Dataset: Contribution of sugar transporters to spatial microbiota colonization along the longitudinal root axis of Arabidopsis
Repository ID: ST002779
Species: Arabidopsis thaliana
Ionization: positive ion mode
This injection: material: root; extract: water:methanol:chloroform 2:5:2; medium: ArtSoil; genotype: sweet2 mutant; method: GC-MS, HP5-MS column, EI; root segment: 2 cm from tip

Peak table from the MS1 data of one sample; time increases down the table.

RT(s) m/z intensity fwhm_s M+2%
511 186.0 2.3e3 2 -
512 164.9 9.6e2 1 -
514 117.0 4.4e3 4 -
514 262.1 6.6e3 1 15
514 87.0 3.9e3 2 -
514 172.0 3.1e3 1 -
514 116.0 2.1e3 2 -
514 188.0 2.1e3 1 -
514 88.0 1.6e3 2 -
514 158.0 1.4e3 2 -
514 114.0 3.6e3 1 -
514 119.0 2.0e3 2 -
514 144.0 1.6e3 2 -
514 189.0 2.4e3 1 -
514 190.0 1.2e3 1 -
515 259.0 4.0e3 2 17
515 128.0 2.9e3 1 -
515 135.9 1.2e3 3 -
515 180.0 2.7e3 1 -
515 271.0 1.1e3 2 -
515 180.9 1.0e3 2 -
515 99.0 1.7e3 2 -
516 201.0 1.3e3 1 -
517 142.0 1.1e3 1 -
517 258.1 1.6e3 1 -
518 68.0 1.2e3 3 -
518 99.0 5.7e3 2 -
518 173.1 5.6e3 1 -
518 128.0 4.3e3 2 -
518 156.1 4.0e3 2 -
518 155.1 3.0e3 2 -
518 97.0 2.6e3 3 -
519 84.1 5.6e3 2 -
519 83.0 2.6e3 3 -
519 98.0 2.2e3 2 -
519 112.0 1.8e3 2 -
519 174.0 1.6e3 2 -
519 124.9 1.2e3 2 -
519 114.0 1.1e3 2 -
519 101.0 8.3e3 2 -
